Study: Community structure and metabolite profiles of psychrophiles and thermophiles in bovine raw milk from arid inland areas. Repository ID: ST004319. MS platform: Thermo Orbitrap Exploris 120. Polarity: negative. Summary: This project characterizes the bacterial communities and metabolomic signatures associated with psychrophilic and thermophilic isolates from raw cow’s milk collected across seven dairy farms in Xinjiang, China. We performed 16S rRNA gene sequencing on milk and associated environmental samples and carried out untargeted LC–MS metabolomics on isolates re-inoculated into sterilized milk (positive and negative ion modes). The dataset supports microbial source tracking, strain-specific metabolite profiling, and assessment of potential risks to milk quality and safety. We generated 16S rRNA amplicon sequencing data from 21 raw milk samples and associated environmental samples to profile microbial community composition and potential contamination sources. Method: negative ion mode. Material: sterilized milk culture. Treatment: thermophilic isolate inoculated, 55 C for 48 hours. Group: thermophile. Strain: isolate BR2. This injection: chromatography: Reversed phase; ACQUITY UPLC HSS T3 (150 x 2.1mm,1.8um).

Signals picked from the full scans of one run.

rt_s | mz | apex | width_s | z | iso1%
51 | 355.0682 | 1.3e5 | 1 | - | -
51 | 278.0938 | 9.4e4 | 2 | - | -
51 | 213.0179 | 6.9e4 | 1 | - | -
51 | 477.0853 | 6.4e4 | 3 | - | -
51 | 156.9702 | 3.3e4 | 1 | - | -
51 | 351.1109 | 2.6e4 | 1 | - | -
51 | 269.0886 | 1.8e5 | 2 | - | -
51 | 302.0892 | 1.3e5 | 1 | - | -
51 | 177.0410 | 8.5e4 | 6 | - | -
51 | 462.9063 | 7.6e4 | 12 | - | -
51 | 281.0366 | 6.5e4 | 1 | - | -
51 | 293.0500 | 5.2e4 | 2 | - | -
51 | 315.0729 | 3.9e4 | 3 | - | -
51 | 147.0304 | 3.7e4 | 5 | - | -
51 | 202.9180 | 3.6e4 | 1 | - | -
51 | 200.9199 | 3.4e4 | 1 | - | -
51 | 568.8715 | 2.8e4 | 11 | - | -
51 | 325.1154 | 2.8e4 | 3 | - | -
51 | 180.9680 | 1.3e4 | 1 | - | -
52 | 429.1216 | 9.5e4 | 1 | - | -
52 | 355.1257 | 3.5e4 | 3 | - | -
52 | 151.0267 | 2.7e4 | 3 | - | -
52 | 306.9202 | 1.9e4 | 4 | - | -
52 | 171.9816 | 1.1e5 | 3 | - | -
52 | 239.0781 | 6.8e4 | 3 | - | -
52 | 355.1042 | 4.3e4 | 3 | - | -
52 | 103.0405 | 2.1e4 | 6 | - | -
52 | 199.1346 | 1.3e4 | 6 | - | -
52 | 127.0405 | 1.3e4 | 3 | - | -
52 | 135.0317 | 5.1e4 | 3 | - | -
52 | 242.0790 | 4.2e4 | 2 | - | -
52 | 618.1313 | 2.4e4 | 2 | - | -
52 | 300.9999 | 1.9e4 | 3 | - | -
52 | 159.0668 | 1.9e4 | 3 | - | -
52 | 374.9077 | 1.6e4 | 3 | - | -
52 | 201.1137 | 1.6e4 | 3 | - | -
52 | 112.0521 | 1.6e4 | 13 | - | -
52 | 183.0669 | 1.4e4 | 2 | - | -
53 | 113.9894 | 1.6e5 | 6 | - | -
53 | 293.1252 | 1.3e5 | 2 | 1 | 10
53 | 115.0405 | 1.3e5 | 3 | - | -
53 | 311.0508 | 1.2e5 | 2 | - | -
53 | 266.0902 | 1.2e5 | 2 | - | -
53 | 292.0395 | 1.1e5 | 1 | - | -
53 | 163.0406 | 9.7e4 | 2 | - | -
53 | 282.0852 | 9.1e4 | 2 | - | -
53 | 379.0383 | 7.6e4 | 2 | - | -
53 | 222.0587 | 7.1e4 | 1 | - | -
53 | 330.0777 | 6.8e4 | 2 | - | -
53 | 387.1671 | 4.7e4 | 2 | - | -
53 | 388.0899 | 4.4e4 | 2 | - | -
53 | 334.0780 | 4.2e4 | 2 | - | -
53 | 225.1139 | 4.1e4 | 2 | - | -
53 | 225.0334 | 3.9e4 | 2 | - | -
53 | 454.1562 | 3.3e4 | 2 | - | -
53 | 291.0431 | 3.2e4 | 1 | - | -
53 | 128.9919 | 3.0e4 | 1 | - | -
53 | 208.9423 | 2.8e4 | 1 | - | -
53 | 401.0199 | 2.8e4 | 1 | - | -
53 | 248.0548 | 2.5e4 | 1 | - | -
53 | 800.8300 | 2.5e4 | 5 | - | -
53 | 466.0299 | 2.4e4 | 3 | - | -
53 | 299.0783 | 1.7e4 | 2 | - | -
53 | 199.0982 | 1.7e4 | 4 | - | -
53 | 645.8656 | 1.7e4 | 4 | - | -
53 | 241.0473 | 1.6e4 | 3 | - | -
53 | 172.0985 | 1.6e4 | 3 | - | -
53 | 222.9792 | 1.5e4 | 1 | - | -
53 | 288.0844 | 1.5e4 | 1 | - | -
53 | 802.8430 | 1.4e4 | 3 | - | -
53 | 698.8475 | 1.4e4 | 4 | - | -
53 | 287.1511 | 1.3e4 | 2 | - | -
53 | 286.9382 | 1.6e5 | 6 | - | -
53 | 111.0205 | 1.4e5 | 4 | - | -
53 | 137.0361 | 1.2e5 | 3 | - | -
53 | 210.9779 | 1.1e5 | 1 | - | -
53 | 251.0793 | 1.1e5 | 2 | - | -
53 | 530.8941 | 1.0e5 | 7 | - | -
53 | 227.0680 | 1.0e5 | 3 | 1 | 12
53 | 550.1433 | 9.6e4 | 2 | 1 | 21
53 | 152.9786 | 9.2e4 | 6 | - | -
53 | 312.0735 | 8.3e4 | 3 | 1 | 20
53 | 267.0746 | 8.2e4 | 3 | - | -
53 | 144.9239 | 8.2e4 | 6 | - | -
53 | 251.1144 | 7.7e4 | 2 | - | -
53 | 394.9185 | 7.7e4 | 12 | - | -
53 | 269.0288 | 6.5e4 | 7 | - | -
53 | 596.8667 | 6.2e4 | 7 | - | -
53 | 664.8544 | 5.8e4 | 5 | 1 | 31
53 | 180.0672 | 5.8e4 | 2 | - | -
53 | 395.1570 | 5.7e4 | 2 | - | -
53 | 124.0409 | 4.5e4 | 90 | - | -
53 | 459.1733 | 4.4e4 | 2 | - | -
53 | 309.1201 | 4.1e4 | 2 | - | -
53 | 150.0427 | 4.0e4 | 2 | - | -
53 | 283.0393 | 3.6e4 | 2 | - | -
53 | 131.0718 | 3.5e4 | 2 | - | -
53 | 283.0871 | 3.4e4 | 2 | - | -
53 | 504.1377 | 3.3e4 | 2 | - | -
53 | 704.8462 | 3.3e4 | 5 | - | -
53 | 588.9000 | 3.2e4 | 3 | - | -
53 | 350.0727 | 2.8e4 | 2 | - | -
53 | 734.8567 | 2.8e4 | 4 | - | -
53 | 186.1140 | 2.6e4 | 2 | - | -
53 | 361.1136 | 2.6e4 | 3 | - | -
53 | 868.8164 | 2.5e4 | 5 | - | -
53 | 170.9852 | 2.5e4 | 2 | - | -
53 | 198.0754 | 2.5e4 | 2 | - | -
53 | 582.8682 | 2.5e4 | 3 | - | -
53 | 300.1825 | 2.3e4 | 1 | - | -
53 | 328.9466 | 2.3e4 | 4 | - | -
53 | 110.0252 | 2.2e4 | 3 | - | -
53 | 319.0669 | 2.0e4 | 3 | - | -
53 | 335.0619 | 2.0e4 | 1 | - | -
53 | 601.8569 | 1.9e4 | 6 | - | -
53 | 342.0840 | 1.8e4 | 2 | - | -
53 | 226.0365 | 1.7e4 | 2 | - | -
53 | 391.1248 | 1.7e4 | 3 | - | -
53 | 684.8484 | 1.5e4 | 2 | - | -
53 | 192.9787 | 1.5e4 | 1 | - | -
53 | 338.0531 | 1.4e4 | 1 | - | -
53 | 256.2372 | 1.3e4 | 9 | - | -
53 | 558.8892 | 1.8e5 | 5 | 1 | 10
53 | 295.1044 | 1.7e5 | 3 | 1 | 10
53 | 154.9914 | 1.4e5 | 2 | - | -
53 | 218.9505 | 1.2e5 | 7 | - | -
53 | 520.9118 | 1.0e5 | 5 | - | -
53 | 626.8771 | 9.4e4 | 4 | - | -
53 | 492.9174 | 9.3e4 | 4 | - | -
53 | 130.0878 | 9.2e4 | 6 | - | -
53 | 273.0737 | 8.5e4 | 3 | - | -
53 | 199.0617 | 7.4e4 | 3 | - | -
53 | 321.9229 | 5.9e4 | 3 | - | -
53 | 598.8819 | 5.6e4 | 6 | - | -
53 | 694.8647 | 5.2e4 | 4 | - | -
53 | 666.8694 | 4.3e4 | 4 | - | -
53 | 372.9153 | 3.4e4 | 5 | - | -
53 | 258.9432 | 3.4e4 | 12 | - | -
53 | 324.0734 | 2.9e4 | 2 | - | -
53 | 302.0792 | 2.9e4 | 2 | 1 | 34
53 | 153.9951 | 2.8e4 | 3 | - | -
53 | 200.0570 | 2.4e4 | 3 | - | -
53 | 762.8517 | 2.3e4 | 4 | - | -
53 | 650.8560 | 2.1e4 | 3 | - | -
53 | 562.8720 | 2.1e4 | 6 | - | -
53 | 257.0787 | 1.9e4 | 3 | - | -
53 | 337.0165 | 1.8e4 | 6 | - | -
53 | 936.8043 | 1.8e4 | 4 | - | -
53 | 260.9588 | 1.5e4 | 2 | - | -
53 | 310.1150 | 1.5e4 | 2 | - | -
53 | 193.0360 | 8.8e4 | 3 | - | -
53 | 165.0199 | 8.3e4 | 3 | - | -
53 | 326.9310 | 5.1e4 | 14 | - | -
53 | 138.0565 | 3.5e4 | 3 | - | -
53 | 838.8062 | 2.8e4 | 4 | - | -
53 | 770.8187 | 2.7e4 | 8 | 1 | 41
53 | 312.0960 | 2.3e4 | 2 | - | -
53 | 635.8499 | 1.9e4 | 5 | - | -
53 | 135.0450 | 1.9e4 | 2 | - | -
53 | 631.8671 | 1.7e4 | 3 | - | -
53 | 611.8717 | 1.5e4 | 6 | - | -
53 | 703.8381 | 1.5e4 | 5 | - | -
54 | 400.9101 | 3.9e4 | 4 | - | -
54 | 164.0358 | 3.2e4 | 4 | - | -
54 | 577.8776 | 2.6e4 | 4 | - | -
54 | 543.8837 | 2.5e4 | 5 | - | -
54 | 208.0550 | 1.9e4 | 10 | - | -
54 | 840.8214 | 1.6e4 | 4 | - | -
54 | 908.8081 | 1.6e4 | 4 | - | -
54 | 560.9033 | 1.4e4 | 4 | - | -
54 | 145.9240 | 1.4e4 | 3 | - | -
54 | 114.9903 | 6.1e4 | 5 | - | -
54 | 166.0515 | 4.4e4 | 3 | - | -
54 | 332.9230 | 4.4e4 | 4 | - | -
54 | 574.8635 | 3.7e4 | 5 | - | -
54 | 264.9353 | 3.5e4 | 4 | - | -
54 | 115.9211 | 3.2e4 | 6 | - | -
54 | 152.0358 | 3.1e4 | 3 | - | -
54 | 304.9278 | 2.7e4 | 4 | - | -
54 | 529.8851 | 2.4e4 | 5 | - | -
54 | 649.8491 | 2.3e4 | 4 | - | -
54 | 772.8335 | 2.3e4 | 6 | - | -
54 | 615.8548 | 2.3e4 | 4 | - | -
54 | 563.8794 | 2.2e4 | 4 | - | -
54 | 597.8730 | 2.1e4 | 5 | - | -
54 | 250.9655 | 2.1e4 | 4 | - | -
54 | 509.8899 | 2.1e4 | 3 | - | -
54 | 906.7933 | 2.1e4 | 3 | - | -
54 | 642.8526 | 2.1e4 | 4 | - | -
54 | 630.8608 | 1.8e4 | 5 | - | -
54 | 683.8430 | 1.7e4 | 2 | - | -
54 | 581.8606 | 1.7e4 | 6 | - | -
54 | 682.8433 | 1.6e4 | 4 | - | -
54 | 495.8921 | 1.6e4 | 4 | - | -
54 | 102.9324 | 1.6e4 | 5 | - | -
54 | 173.0098 | 1.5e4 | 2 | - | -
54 | 737.8325 | 1.4e4 | 4 | - | -
54 | 711.8281 | 1.4e4 | 2 | - | -
54 | 922.7671 | 1.3e4 | 3 | - | -
54 | 287.0895 | 1.3e5 | 3 | 1 | 15
54 | 130.9446 | 1.3e5 | 3 | - | -
54 | 241.0838 | 1.2e5 | 3 | 1 | 9
54 | 242.0526 | 8.9e4 | 3 | - | -
54 | 101.9342 | 4.8e4 | 6 | - | -
54 | 732.8421 | 4.1e4 | 5 | - | -
55 | 277.0606 | 3.7e4 | 4 | - | -
55 | 440.9029 | 3.6e4 | 5 | - | -
55 | 183.0300 | 3.3e4 | 4 | - | -
55 | 702.8313 | 2.6e4 | 7 | - | -
55 | 548.8744 | 2.0e4 | 4 | - | -
55 | 736.8233 | 1.6e4 | 2 | - | -
55 | 680.8285 | 1.4e4 | 3 | - | -
55 | 786.7921 | 1.3e4 | 5 | - | -
55 | 132.9239 | 3.0e4 | 4 | - | -
55 | 614.8564 | 2.0e4 | 5 | - | -
55 | 514.8803 | 1.4e4 | 2 | - | -
55 | 669.8437 | 1.3e4 | 3 | - | -
55 | 508.8919 | 1.3e4 | 6 | - | -
55 | 112.9813 | 3.9e4 | 3 | - | -
55 | 234.9245 | 2.1e4 | 6 | - | -
55 | 547.8676 | 2.0e4 | 4 | - | -
55 | 657.8377 | 1.9e4 | 3 | - | -
55 | 190.9555 | 1.8e4 | 7 | - | -
55 | 197.0228 | 1.5e4 | 2 | - | -
56 | 128.9600 | 8.4e4 | 7 | - | -
56 | 506.8754 | 4.2e4 | 9 | - | -
56 | 438.8874 | 3.8e4 | 8 | - | -
56 | 612.8420 | 2.2e4 | 9 | - | -
56 | 302.9122 | 2.0e4 | 11 | - | -
56 | 623.8425 | 1.4e4 | 4 | - | -
56 | 366.1099 | 5.3e4 | 4 | - | -
56 | 546.8686 | 2.7e4 | 8 | - | -
56 | 742.8230 | 1.3e4 | 10 | - | -
56 | 528.8784 | 6.0e4 | 11 | - | -
56 | 370.8997 | 2.9e4 | 9 | - | -
56 | 533.8689 | 1.5e4 | 3 | - | -
57 | 674.8358 | 1.5e4 | 5 | - | -
57 | 584.8451 | 1.5e4 | 7 | - | -
58 | 478.8805 | 2.4e4 | 9 | - | -
58 | 544.8534 | 2.0e4 | 8 | - | -
58 | 585.8434 | 1.4e4 | 3 | - | -
58 | 513.8728 | 1.3e4 | 6 | - | -
58 | 566.8557 | 2.9e4 | 7 | 1 | 46
58 | 634.8431 | 2.4e4 | 10 | - | -
58 | 410.8925 | 2.0e4 | 9 | - | -
58 | 650.8185 | 1.3e4 | 7 | - | -
58 | 111.0205 | 5.9e4 | 3 | - | -
58 | 392.9027 | 3.2e4 | 8 | - | -
59 | 101.0251 | 1.2e5 | 2 | - | -
59 | 342.9047 | 1.4e4 | 8 | - | -
59 | 498.8677 | 1.3e4 | 8 | - | -
59 | 261.9795 | 5.8e4 | 7 | - | -
59 | 129.9762 | 1.4e4 | 13 | - | -
59 | 476.8649 | 1.4e4 | 7 | - | -
60 | 460.8906 | 3.6e4 | 9 | - | -
60 | 324.9153 | 1.5e4 | 11 | - | -
60 | 278.9823 | 3.3e4 | 13 | - | -
61 | 117.9291 | 8.8e4 | 6 | - | -
61 | 672.8711 | 1.8e4 | 7 | - | -
61 | 194.9165 | 1.8e4 | 3 | - | -
62 | 111.0205 | 6.3e4 | 6 | - | -
62 | 146.9664 | 1.5e4 | 13 | - | -
62 | 536.8947 | 3.2e4 | 8 | - | -
63 | 117.9291 | 1.0e5 | 2 | - | -
63 | 604.8826 | 2.3e4 | 8 | 1 | 29
63 | 620.8592 | 1.5e4 | 7 | - | -
63 | 162.8940 | 1.5e4 | 13 | - | -
63 | 114.9345 | 4.8e4 | 8 | - | -
63 | 350.8615 | 4.7e4 | 8 | - | -
63 | 194.8947 | 2.4e4 | 8 | - | -
64 | 194.9175 | 2.4e4 | 4 | - | -
64 | 273.8840 | 1.2e5 | 8 | - | -
64 | 218.9641 | 4.4e4 | 9 | - | -
64 | 430.9296 | 3.3e4 | 8 | 1 | 21
64 | 270.8897 | 2.9e4 | 8 | - | -
64 | 400.9196 | 1.5e4 | 6 | - | -
65 | 274.8810 | 4.9e4 | 8 | - | -
65 | 416.8966 | 1.7e4 | 9 | - | -
65 | 351.8615 | 1.5e4 | 7 | - | -
65 | 468.9069 | 4.1e4 | 8 | - | -
65 | 154.9479 | 3.0e4 | 10 | - | -
65 | 484.8835 | 2.5e4 | 8 | - | -
65 | 552.8712 | 2.0e4 | 8 | - | -
65 | 117.9291 | 1.1e5 | 3 | - | -
65 | 232.9255 | 3.1e4 | 8 | - | -
65 | 194.8973 | 2.3e4 | 7 | - | -
66 | 194.9169 | 3.4e4 | 4 | - | -
66 | 241.0338 | 2.2e4 | 9 | - | -
66 | 598.8641 | 1.6e4 | 3 | - | -
66 | 582.8879 | 1.3e4 | 3 | - | -
66 | 130.0878 | 5.5e4 | 2 | - | -
66 | 378.9191 | 3.1e4 | 7 | - | -
66 | 173.9580 | 2.3e4 | 9 | - | -
66 | 210.9324 | 1.7e4 | 7 | - | -
66 | 514.8992 | 2.3e4 | 5 | - | -
66 | 193.9116 | 1.4e4 | 7 | - | -
67 | 197.9037 | 1.7e4 | 7 | - | -
67 | 462.8889 | 1.4e4 | 4 | - | -
67 | 112.0045 | 2.2e4 | 4 | - | -
67 | 424.9123 | 1.6e4 | 3 | - | -
67 | 313.0941 | 1.4e4 | 3 | - | -
67 | 151.0267 | 1.1e5 | 2 | - | -
67 | 132.9240 | 1.9e4 | 8 | - | -
67 | 177.9038 | 1.3e4 | 8 | - | -
68 | 115.0404 | 5.5e4 | 1 | - | -
68 | 137.0361 | 4.8e4 | 2 | - | -
68 | 179.0354 | 1.9e4 | 3 | - | -
68 | 433.1067 | 1.3e4 | 1 | - | -
68 | 140.0358 | 1.3e4 | 4 | - | -
68 | 218.1041 | 7.6e4 | 2 | - | -
68 | 125.0249 | 5.9e4 | 2 | - | -
68 | 180.0672 | 5.4e4 | 2 | - | -
68 | 127.0154 | 4.3e4 | 20 | - | -
68 | 232.0834 | 3.0e4 | 2 | - | -
68 | 342.0839 | 3.0e4 | 2 | - | -
68 | 327.1094 | 2.9e4 | 2 | - | -
68 | 355.0681 | 2.3e4 | 2 | - | -
68 | 423.0614 | 2.1e4 | 2 | - | -
68 | 319.1409 | 2.0e4 | 2 | - | -
68 | 486.1269 | 1.9e4 | 2 | - | -
68 | 159.0668 | 1.9e4 | 3 | - | -
68 | 229.1089 | 1.8e4 | 2 | - | -
68 | 193.0512 | 1.6e4 | 3 | - | -
68 | 321.9230 | 1.6e4 | 3 | - | -
68 | 182.0100 | 1.5e4 | 3 | - | -
68 | 242.0795 | 1.5e4 | 4 | - | -
68 | 154.0151 | 1.4e4 | 2 | - | -
68 | 291.0157 | 1.3e4 | 2 | - | -
68 | 331.1046 | 1.3e4 | 2 | - | -
68 | 289.0878 | 1.8e5 | 2 | 1 | 12
68 | 187.0618 | 1.7e5 | 3 | 1 | 9
68 | 163.0406 | 1.7e5 | 2 | 1 | 9
68 | 251.1144 | 1.7e5 | 2 | 1 | 11
68 | 251.0793 | 1.6e5 | 2 | 1 | 13
68 | 315.0734 | 1.4e5 | 2 | 1 | 15
68 | 283.0872 | 1.3e5 | 2 | 1 | 13
68 | 130.0878 | 1.3e5 | 4 | 1 | 8
68 | 282.0854 | 1.3e5 | 2 | - | -
68 | 199.0618 | 1.2e5 | 2 | 1 | 12
68 | 425.1678 | 1.2e5 | 2 | 1 | 26
68 | 351.0397 | 1.1e5 | 2 | 1 | 23
68 | 115.0405 | 1.0e5 | 1 | - | -
68 | 293.1250 | 9.4e4 | 2 | 1 | 12
68 | 342.9883 | 8.9e4 | 2 | 1 | 24
68 | 164.0358 | 8.6e4 | 2 | - | -
68 | 550.1435 | 8.3e4 | 2 | 1 | 31
68 | 387.1671 | 8.2e4 | 2 | 1 | 19
68 | 401.1215 | 8.0e4 | 2 | 1 | 19
68 | 251.0569 | 7.9e4 | 2 | 1 | 24
68 | 267.0743 | 7.9e4 | 2 | - | -
68 | 309.1202 | 7.3e4 | 2 | - | -
68 | 186.1141 | 7.2e4 | 2 | 1 | 14
68 | 150.0426 | 6.8e4 | 2 | - | -
68 | 131.0718 | 5.8e4 | 2 | - | -
68 | 190.0551 | 5.5e4 | 2 | - | -
68 | 135.0317 | 5.4e4 | 2 | - | -
68 | 431.1318 | 5.2e4 | 2 | - | -
68 | 324.0736 | 5.1e4 | 3 | - | -
68 | 200.0570 | 4.9e4 | 2 | - | -
68 | 226.0364 | 4.9e4 | 2 | - | -
68 | 185.0825 | 4.3e4 | 3 | - | -
68 | 201.1139 | 4.2e4 | 3 | - | -
68 | 201.0774 | 4.2e4 | 2 | - | -
68 | 283.1038 | 4.2e4 | 2 | - | -
68 | 331.0704 | 4.2e4 | 2 | - | -
68 | 237.0412 | 4.0e4 | 2 | - | -
68 | 423.1521 | 3.9e4 | 2 | - | -
68 | 293.0556 | 3.8e4 | 2 | - | -
68 | 245.1402 | 3.8e4 | 2 | - | -
68 | 307.1410 | 3.7e4 | 2 | - | -
68 | 186.0777 | 3.7e4 | 2 | - | -
68 | 459.1742 | 3.7e4 | 2 | - | -
68 | 408.1060 | 3.7e4 | 1 | - | -
68 | 181.0511 | 3.5e4 | 2 | - | -
68 | 290.0634 | 3.3e4 | 2 | - | -
68 | 379.0384 | 3.3e4 | 2 | - | -
68 | 325.1170 | 3.2e4 | 2 | - | -
68 | 231.1358 | 3.2e4 | 1 | - | -
68 | 311.0504 | 3.1e4 | 2 | - | -
68 | 171.0668 | 3.1e4 | 2 | - | -
68 | 241.1090 | 3.0e4 | 2 | - | -
68 | 130.9990 | 2.9e4 | 2 | - | -
68 | 110.0251 | 2.8e4 | 3 | - | -
68 | 413.0851 | 2.8e4 | 1 | - | -
68 | 245.1038 | 2.6e4 | 2 | - | -
68 | 187.1094 | 2.5e4 | 2 | - | -
68 | 229.1201 | 2.5e4 | 2 | - | -
68 | 197.0433 | 2.4e4 | 2 | - | -
68 | 309.0505 | 2.3e4 | 2 | - | -
68 | 556.1440 | 2.2e4 | 1 | - | -
68 | 212.0207 | 2.2e4 | 3 | - | -
68 | 147.0668 | 2.2e4 | 3 | - | -
68 | 152.0358 | 2.1e4 | 3 | - | -
68 | 399.0974 | 2.0e4 | 2 | - | -
68 | 249.0988 | 2.0e4 | 2 | - | -
68 | 353.1100 | 2.0e4 | 3 | - | -
68 | 325.9856 | 1.9e4 | 1 | - | -
68 | 194.0101 | 1.9e4 | 2 | - | -
68 | 334.0371 | 1.9e4 | 2 | - | -
68 | 317.0637 | 1.9e4 | 2 | - | -
